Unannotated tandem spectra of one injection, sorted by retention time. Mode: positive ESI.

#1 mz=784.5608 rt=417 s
mz <- c(784.560, 104.080, 431.837, 781.617, 132.077, 380.308, 782.612, 439.383, 158.946, 780.611, 433.854, 782.517, 86.066, 169.057, 762.584, 200.936, 429.838, 381.311)
intensity <- c(100, 13, 7, 6, 5, 5, 3, 3, 2, 2, 2, 1, 1, 1, 1, 1, 1, 1)

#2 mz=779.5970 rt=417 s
mz <- c(779.600, 761.589, 402.294, 400.286, 762.597, 431.848, 777.568, 403.297, 429.840, 157.062, 763.627, 128.930, 776.535, 775.626, 180.069, 372.893, 433.847, 304.896)
intensity <- c(100, 23, 18, 11, 11, 9, 8, 8, 6, 6, 5, 5, 5, 4, 4, 4, 4, 4)

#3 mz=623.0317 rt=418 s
mz <- c(623.031, 540.003, 477.985, 558.014, 393.963, 475.989, 455.983, 413.971, 415.967, 331.943, 541.008, 351.951, 289.933, 457.978, 269.924, 373.958, 290.916, 353.946)
intensity <- c(100, 80, 32, 27, 18, 18, 16, 11, 10, 9, 8, 7, 6, 5, 4, 4, 4, 4)

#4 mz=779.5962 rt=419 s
mz <- c(779.597, 402.293, 761.579, 461.365, 155.046, 762.586, 157.061, 429.842, 777.582, 403.297, 763.595, 777.635, 761.632, 69.001, 431.842, 116.043, 241.092, 484.287)
intensity <- c(100, 17, 17, 13, 11, 10, 9, 9, 7, 6, 6, 6, 5, 5, 4, 4, 4, 4)

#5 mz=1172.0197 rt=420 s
mz <- c(155.049, 241.093, 327.135, 1168.483, 345.143, 259.101, 413.180, 1168.993, 499.207, 1169.974, 242.097, 173.061, 226.936, 603.261, 1169.495, 475.151, 431.184, 819.308)
intensity <- c(100, 46, 20, 17, 16, 15, 13, 12, 11, 10, 9, 9, 9, 8, 8, 8, 7, 6)

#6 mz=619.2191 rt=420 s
mz <- c(540.004, 477.985, 558.013, 455.984, 475.990, 393.963, 472.223, 415.966, 413.970, 474.236, 541.008, 351.951, 331.944, 473.224, 289.930, 290.915, 287.933, 353.946)
intensity <- c(100, 39, 31, 21, 21, 19, 15, 14, 12, 12, 9, 9, 9, 7, 6, 5, 4, 4)

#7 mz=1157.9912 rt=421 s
mz <- c(1157.993, 155.047, 241.090, 1154.480, 1155.002, 976.942, 1155.513, 453.166, 226.934, 345.147, 259.106, 200.937, 169.068, 1105.974, 307.060, 281.085, 327.146)
intensity <- c(100, 29, 11, 11, 9, 8, 7, 7, 7, 6, 6, 5, 5, 5, 5, 5, 5)

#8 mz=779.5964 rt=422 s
mz <- c(779.598, 777.581, 402.293, 761.583, 762.582, 403.298, 431.843, 116.046, 429.845, 461.370, 776.622, 462.379, 427.839, 226.936, 416.271, 476.352, 119.060, 140.084)
intensity <- c(100, 31, 25, 15, 9, 9, 7, 7, 7, 6, 6, 5, 4, 4, 4, 4, 4, 3)

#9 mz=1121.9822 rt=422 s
mz <- c(1121.980, 155.050, 1119.471, 1016.559, 1118.973, 1120.404, 226.941, 539.211, 1079.461, 241.093, 950.590, 983.425, 259.099, 381.147, 345.146, 68.999)
intensity <- c(100, 10, 10, 5, 5, 5, 5, 4, 4, 4, 4, 4, 4, 4, 4, 3)

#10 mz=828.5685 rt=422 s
mz <- c(828.568, 796.543, 826.598, 825.589, 797.544, 824.589, 140.084, 798.551, 226.933, 385.147, 104.080, 484.282, 184.054, 460.400, 533.279, 797.346, 773.473, 335.152)
intensity <- c(100, 24, 22, 19, 16, 11, 7, 6, 6, 6, 6, 6, 5, 4, 4, 4, 4, 4)

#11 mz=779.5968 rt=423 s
mz <- c(777.581, 779.595, 402.293, 761.582, 403.298, 116.045, 400.278, 461.367, 429.847, 431.847, 762.590, 416.267, 776.608, 462.373, 433.840, 151.089, 776.554, 95.057)
intensity <- c(100, 96, 29, 19, 10, 10, 8, 8, 7, 6, 5, 5, 5, 4, 4, 4, 3, 3)

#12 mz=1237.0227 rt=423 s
mz <- c(1237.024, 155.048, 327.135, 241.088, 1234.507, 431.192, 345.143, 1233.514, 729.312, 469.134, 517.223, 346.160, 555.158, 413.171, 539.211, 500.212, 401.103)
intensity <- c(100, 38, 16, 13, 11, 8, 7, 7, 6, 6, 6, 5, 5, 5, 4, 4, 4)

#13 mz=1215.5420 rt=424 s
mz <- c(155.048, 241.091, 327.134, 345.146, 431.184, 242.095, 413.175, 259.103, 156.052, 414.175, 499.206, 517.221, 277.111, 328.139, 173.061, 671.295, 604.267, 363.152)
intensity <- c(100, 44, 41, 33, 26, 13, 13, 10, 10, 9, 8, 8, 5, 5, 4, 4, 3, 3)

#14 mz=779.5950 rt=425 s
mz <- c(779.598, 777.581, 402.293, 761.584, 403.296, 762.586, 461.367, 116.044, 475.355, 776.611, 462.373, 381.311, 400.287, 81.040, 477.364, 763.589, 401.284, 109.076)
intensity <- c(100, 71, 40, 14, 11, 10, 6, 6, 5, 4, 4, 3, 3, 3, 3, 3, 3, 2)

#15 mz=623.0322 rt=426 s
mz <- c(623.032, 540.004, 477.986, 558.016, 393.964, 475.988, 455.984, 415.967, 413.970, 541.007, 331.943, 351.952, 289.931, 457.981, 269.924, 478.988, 559.019, 373.957)
intensity <- c(100, 80, 35, 28, 18, 14, 14, 11, 10, 9, 9, 8, 5, 5, 4, 4, 4, 4)

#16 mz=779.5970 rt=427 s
mz <- c(779.595, 777.582, 402.294, 761.580, 762.590, 403.294, 116.045, 461.372, 763.596, 462.373, 145.078, 400.275, 93.041, 776.539, 301.202, 105.041, 163.089, 226.945)
intensity <- c(100, 31, 31, 17, 11, 10, 9, 6, 5, 4, 4, 3, 3, 3, 3, 2, 2, 2)

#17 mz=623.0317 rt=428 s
mz <- c(623.032, 540.004, 477.985, 558.015, 475.989, 393.964, 455.982, 413.970, 415.967, 331.944, 541.005, 351.951, 289.932, 457.979, 290.915, 353.948, 352.936, 287.936)
intensity <- c(100, 96, 36, 28, 22, 21, 20, 14, 11, 10, 10, 9, 6, 5, 5, 5, 4, 4)

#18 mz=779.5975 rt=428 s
mz <- c(779.596, 777.578, 402.295, 761.588, 461.366, 762.589, 403.295, 400.274, 776.564, 304.898, 116.049, 301.199, 459.385, 776.625, 163.125, 161.077, 158.947, 356.286)
intensity <- c(100, 32, 30, 19, 17, 12, 8, 7, 5, 5, 4, 4, 4, 4, 3, 3, 3, 3)

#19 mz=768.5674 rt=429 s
mz <- c(768.568, 380.307, 750.559, 439.384, 766.562, 457.385, 765.576, 751.542, 665.522, 191.126, 474.385, 104.078, 347.188, 754.576)
intensity <- c(100, 12, 8, 6, 5, 4, 4, 4, 3, 3, 3, 3, 3, 3)

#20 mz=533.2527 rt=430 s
mz <- c(533.253, 355.062, 299.050, 507.269, 225.025, 284.994, 266.982, 506.224, 508.276, 474.239, 505.271, 435.241, 281.038, 223.047, 341.009, 200.935, 447.212, 475.244)
intensity <- c(100, 20, 9, 6, 5, 5, 4, 4, 3, 3, 3, 3, 3, 3, 3, 3, 3, 3)

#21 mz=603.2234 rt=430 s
mz <- c(499.207, 603.221, 500.215, 501.224, 544.210, 502.231, 471.213, 472.218, 545.216, 546.226, 484.182, 473.221, 474.242, 600.468, 601.404, 503.232, 151.088, 128.930)
intensity <- c(100, 97, 52, 51, 23, 20, 18, 13, 11, 9, 6, 5, 5, 5, 5, 4, 3, 3)

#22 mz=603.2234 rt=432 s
mz <- c(603.223, 499.210, 501.226, 500.212, 502.231, 544.207, 546.221, 473.233, 545.214, 474.246, 458.244, 472.218, 262.911, 600.470, 466.281, 547.225, 600.307, 499.116)
intensity <- c(100, 90, 66, 47, 30, 26, 15, 13, 12, 11, 10, 9, 9, 9, 7, 7, 6, 6)

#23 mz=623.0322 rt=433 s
mz <- c(623.032, 540.004, 477.985, 558.015, 475.990, 455.983, 393.964, 413.969, 415.966, 541.006, 331.944, 351.949, 289.932, 290.916, 395.959, 457.978, 391.966, 559.015)
intensity <- c(100, 85, 33, 28, 17, 16, 15, 10, 9, 9, 9, 7, 5, 4, 4, 4, 4, 4)

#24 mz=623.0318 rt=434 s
mz <- c(623.032, 540.004, 477.985, 558.016, 475.990, 393.963, 455.983, 413.971, 415.966, 331.945, 541.008, 351.951, 289.930, 457.979, 287.936, 478.983, 395.958, 353.947)
intensity <- c(100, 87, 33, 28, 19, 18, 18, 13, 12, 10, 9, 6, 5, 5, 4, 4, 4, 4)

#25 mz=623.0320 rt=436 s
mz <- c(623.032, 540.004, 477.985, 558.015, 393.963, 475.990, 455.983, 415.965, 413.970, 331.944, 541.007, 351.952, 457.977, 289.931, 373.956, 269.924, 559.021)
intensity <- c(100, 85, 33, 27, 22, 20, 18, 13, 12, 11, 10, 8, 6, 6, 4, 4, 4)

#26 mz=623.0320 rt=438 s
mz <- c(623.032, 540.004, 477.986, 558.016, 475.990, 393.964, 455.983, 415.967, 413.970, 331.944, 541.005, 351.951, 289.931, 457.977, 559.016, 125.967, 269.922, 291.926)
intensity <- c(100, 87, 34, 27, 20, 20, 15, 14, 11, 11, 9, 7, 6, 5, 5, 4, 4, 4)

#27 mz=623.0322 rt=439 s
mz <- c(623.032, 540.003, 477.986, 558.014, 393.964, 475.990, 455.982, 415.966, 413.971, 331.944, 351.951, 541.007, 289.930, 457.981, 559.018, 373.956, 291.927)
intensity <- c(100, 83, 35, 29, 19, 19, 17, 13, 11, 10, 9, 9, 5, 5, 4, 4, 4)

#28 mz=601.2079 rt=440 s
mz <- c(542.193, 543.197, 544.205, 545.212, 525.188, 529.183, 497.195, 527.173, 601.204)
intensity <- c(100, 41, 24, 6, 6, 4, 3, 2, 2)

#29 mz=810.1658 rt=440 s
mz <- c(431.840, 429.843, 433.837, 430.845, 350.921, 432.848, 810.167, 352.917, 370.932, 808.152, 427.837, 776.525, 808.515, 348.918, 807.540, 806.545, 339.179, 168.079)
intensity <- c(100, 99, 21, 13, 13, 9, 8, 7, 7, 6, 6, 6, 6, 5, 5, 5, 4, 4)

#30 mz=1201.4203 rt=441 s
mz <- c(542.193, 544.208, 601.210, 603.223, 543.196, 602.210, 545.211, 604.225, 525.188, 527.204, 546.213, 557.225, 526.186, 605.223, 555.202)
intensity <- c(100, 66, 64, 50, 42, 23, 19, 18, 14, 10, 5, 4, 3, 3, 2)

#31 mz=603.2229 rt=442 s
mz <- c(544.208, 542.193, 545.212, 543.196, 546.216, 529.181, 531.201, 527.201, 497.194, 530.188, 525.190, 603.224, 499.210)
intensity <- c(100, 95, 39, 36, 8, 7, 5, 5, 3, 3, 3, 3, 3)

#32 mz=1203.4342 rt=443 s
mz <- c(544.210, 542.193, 603.222, 601.206, 543.198, 545.214, 525.190, 602.211, 604.231, 527.202, 605.230, 226.936, 526.196, 541.190, 547.216, 556.215, 528.211, 585.218)
intensity <- c(100, 92, 80, 64, 40, 33, 23, 19, 19, 17, 10, 9, 7, 7, 5, 5, 5, 4)

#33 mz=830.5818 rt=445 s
mz <- c(830.582, 798.558, 799.563, 158.943, 829.042, 200.932, 226.939, 747.022, 150.070, 828.621, 128.930, 216.906, 227.987)
intensity <- c(100, 11, 7, 5, 4, 4, 4, 3, 3, 3, 3, 2, 2)

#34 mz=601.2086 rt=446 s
mz <- c(542.193, 544.207, 543.196, 545.214, 529.184, 598.460, 599.460, 497.197, 525.185, 499.207, 601.204, 158.941, 546.212, 526.184, 556.416)
intensity <- c(100, 59, 41, 13, 9, 5, 5, 4, 4, 3, 3, 2, 2, 2, 2)

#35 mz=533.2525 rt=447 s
mz <- c(533.253, 505.259, 504.213, 506.268, 461.272, 531.470, 184.869, 490.251, 262.909, 531.416, 507.269, 94.040, 473.228, 530.449, 83.054, 252.864, 476.216, 445.195)
intensity <- c(100, 19, 8, 5, 3, 3, 3, 2, 2, 2, 2, 2, 2, 2, 2, 2, 2, 2)

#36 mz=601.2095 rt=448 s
mz <- c(542.191, 544.207, 543.197, 545.213, 598.467, 529.180, 525.200, 497.198, 499.199, 184.871, 546.217, 200.941, 472.015, 226.935, 599.465, 601.207, 531.205, 400.802)
intensity <- c(100, 44, 37, 18, 9, 7, 6, 5, 4, 3, 3, 2, 2, 2, 2, 2, 2, 2)

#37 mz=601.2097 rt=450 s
mz <- c(542.194, 544.209, 543.198, 545.211, 598.470, 531.195, 499.212, 529.188, 599.500, 525.195, 530.189, 497.190, 262.912, 80.915, 539.329, 599.464, 272.846, 227.127)
intensity <- c(100, 55, 39, 17, 11, 8, 6, 5, 5, 4, 4, 4, 4, 3, 3, 3, 3, 3)

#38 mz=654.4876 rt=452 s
mz <- c(654.486, 612.450, 184.869, 652.477, 613.441, 90.948, 651.524, 382.795, 221.142, 140.045, 651.447, 491.076)
intensity <- c(100, 17, 10, 9, 9, 5, 5, 5, 5, 5, 4, 4)

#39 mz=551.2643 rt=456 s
mz <- c(551.264, 519.241, 492.251, 548.424, 463.221, 242.833, 501.217, 493.256, 135.096, 549.359, 184.869, 548.476, 157.199, 533.250, 479.238)
intensity <- c(100, 7, 5, 5, 4, 4, 4, 3, 3, 3, 3, 3, 3, 3, 2)

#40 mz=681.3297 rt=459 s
mz <- c(565.245, 681.330, 566.245, 607.253, 567.249, 503.238, 622.315, 504.259, 579.262, 608.256, 678.487, 346.782, 547.243, 522.261, 484.962, 575.221)
intensity <- c(100, 40, 29, 15, 8, 6, 5, 4, 4, 4, 3, 3, 3, 2, 2, 2)

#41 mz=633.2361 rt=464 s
mz <- c(633.234, 531.200, 533.212, 532.203, 615.228, 575.223, 534.219, 617.243, 573.220, 226.936, 498.198, 616.229, 529.220, 346.775, 589.245, 184.871, 497.193, 200.935)
intensity <- c(100, 35, 21, 14, 10, 9, 7, 7, 6, 6, 6, 6, 5, 4, 4, 4, 4, 4)

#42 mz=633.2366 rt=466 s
mz <- c(633.234, 531.200, 533.214, 532.206, 184.870, 158.943, 498.197, 294.851, 576.233, 499.209, 615.217, 329.197, 200.932, 534.208, 355.171, 487.211, 346.783, 574.220)
intensity <- c(100, 50, 26, 15, 12, 9, 9, 8, 8, 7, 6, 6, 6, 6, 5, 5, 5, 5)

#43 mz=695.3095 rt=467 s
mz <- c(663.282, 577.282, 695.308, 517.222, 578.288, 664.288, 621.273, 518.231, 636.291, 579.226, 494.228, 535.233, 622.265, 608.292, 635.286, 603.262, 184.869, 627.224)
intensity <- c(100, 91, 74, 54, 37, 37, 30, 27, 26, 22, 21, 21, 21, 14, 13, 12, 12, 11)

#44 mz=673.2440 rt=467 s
mz <- c(599.206, 673.242, 614.228, 600.210, 601.203, 499.186, 615.234, 641.216, 616.229, 514.209, 602.205, 555.211, 642.220, 501.189, 643.212, 500.189, 581.199, 537.203)
intensity <- c(100, 91, 44, 37, 31, 24, 19, 19, 17, 13, 9, 9, 8, 7, 7, 7, 7, 7)

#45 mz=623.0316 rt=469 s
mz <- c(623.030, 540.004, 477.985, 558.015, 475.989, 393.963, 455.982, 413.971, 415.966, 541.004, 331.941, 351.951, 289.930, 457.979, 478.990, 125.966, 373.957, 291.926)
intensity <- c(100, 88, 32, 27, 19, 18, 18, 13, 12, 10, 9, 8, 8, 5, 4, 4, 4, 4)

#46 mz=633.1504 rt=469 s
mz <- c(633.150, 356.063, 357.060, 355.061, 223.046, 299.050, 359.024, 531.189, 225.031, 373.087)
intensity <- c(100, 2, 2, 1, 1, 1, 1, 1, 1, 1)

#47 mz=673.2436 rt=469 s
mz <- c(599.205, 673.243, 614.230, 600.209, 499.189, 588.273, 601.203, 641.217, 615.232, 616.233, 514.206, 602.211, 555.217, 537.204, 497.191, 589.275, 501.190, 642.221)
intensity <- c(100, 56, 34, 32, 31, 30, 30, 21, 16, 14, 14, 12, 11, 10, 9, 9, 8, 6)

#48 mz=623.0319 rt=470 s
mz <- c(623.031, 540.003, 477.985, 558.015, 475.990, 455.984, 393.964, 413.971, 415.966, 541.007, 331.944, 351.952, 289.931, 353.945, 457.978, 269.924, 391.968, 395.957)
intensity <- c(100, 87, 30, 28, 20, 18, 18, 11, 11, 10, 10, 7, 6, 5, 4, 4, 4, 4)

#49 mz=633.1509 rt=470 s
mz <- c(633.149, 184.869, 531.207, 226.937, 357.061, 533.220, 618.245, 406.742, 346.777, 546.234, 80.917, 498.195, 284.798, 285.999)
intensity <- c(100, 3, 3, 2, 2, 2, 2, 1, 1, 1, 1, 1, 1, 1)

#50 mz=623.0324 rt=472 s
mz <- c(623.032, 540.004, 477.985, 558.017, 475.989, 393.964, 455.984, 415.966, 541.005, 413.970, 331.944, 351.952, 289.932, 457.978, 373.954)
intensity <- c(100, 80, 32, 24, 19, 16, 15, 12, 11, 10, 10, 6, 5, 4, 4)

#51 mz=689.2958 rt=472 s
mz <- c(563.300, 564.305, 630.286, 645.303, 585.281, 602.285, 521.252, 522.256, 565.308, 613.275, 689.288, 557.292, 586.287, 646.303, 184.870, 614.290, 601.279, 503.253)
intensity <- c(100, 54, 19, 12, 11, 10, 9, 9, 8, 8, 7, 6, 6, 6, 5, 5, 4, 4)

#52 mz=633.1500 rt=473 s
mz <- c(633.148, 531.196, 184.869, 226.934, 362.838, 120.946, 404.733, 188.143, 294.858, 310.846, 579.407)
intensity <- c(100, 8, 8, 4, 4, 3, 3, 3, 3, 3, 3)

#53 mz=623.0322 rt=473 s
mz <- c(623.032, 540.004, 477.985, 558.014, 393.963, 475.989, 455.981, 331.943, 413.969, 541.007, 415.966, 351.951, 457.979, 289.930, 373.956, 290.914, 478.980)
intensity <- c(100, 84, 34, 29, 20, 19, 17, 11, 10, 10, 10, 6, 6, 5, 4, 4, 4)

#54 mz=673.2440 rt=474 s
mz <- c(599.205, 673.246, 614.229, 601.202, 600.212, 499.185, 514.208, 500.189, 615.232, 602.223, 537.203, 501.187, 616.225, 184.872, 642.213, 200.936, 555.208, 556.220)
intensity <- c(100, 81, 44, 35, 28, 26, 24, 13, 11, 10, 9, 9, 8, 7, 7, 7, 7, 6)

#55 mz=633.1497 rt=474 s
mz <- c(633.149, 184.868, 158.942, 531.208, 356.057, 284.802, 631.471, 294.853, 498.204, 347.776)
intensity <- c(100, 24, 12, 10, 9, 6, 6, 6, 5, 5)

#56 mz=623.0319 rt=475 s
mz <- c(623.031, 540.004, 477.985, 558.015, 475.989, 393.963, 455.982, 413.971, 415.965, 331.944, 541.007, 351.951, 289.933, 457.980, 353.947, 395.961, 269.922, 290.917)
intensity <- c(100, 86, 33, 27, 19, 17, 15, 12, 11, 9, 9, 7, 5, 5, 4, 4, 4, 4)

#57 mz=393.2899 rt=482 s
mz <- c(149.000, 393.293, 184.871, 150.003)
intensity <- c(100, 33, 12, 9)

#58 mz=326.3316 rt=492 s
mz <- c(284.282, 326.330, 285.288, 243.869, 230.854, 228.881, 215.869, 184.871, 238.862)
intensity <- c(100, 22, 19, 9, 6, 6, 6, 5, 5)

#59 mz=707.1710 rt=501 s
mz <- c(707.172, 355.062, 356.065, 184.870, 361.022, 357.057, 284.802, 446.709, 285.802, 346.774, 301.046, 284.994, 223.047, 352.791, 299.049, 358.058, 224.045, 378.814)
intensity <- c(100, 2, 2, 2, 1, 1, 1, 1, 1, 1, 1, 1, 1, 1, 1, 1, 1, 1)

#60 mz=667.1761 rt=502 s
mz <- c(359.020, 341.007, 355.059, 429.084, 225.028, 360.022, 167.033, 299.049, 149.022, 284.998, 622.027, 239.077, 361.021, 356.065, 73.014, 226.935, 147.042, 184.871)
intensity <- c(100, 36, 31, 28, 27, 24, 22, 19, 17, 17, 17, 16, 15, 14, 14, 14, 13, 10)

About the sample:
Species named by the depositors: Rivulariaceae
MS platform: maXis
Method: C18 reversed phase LC-MS/MS, maXis Q-TOF, ESI
Data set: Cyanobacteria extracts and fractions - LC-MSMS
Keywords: Rivulariaceae, Cyanobacteria
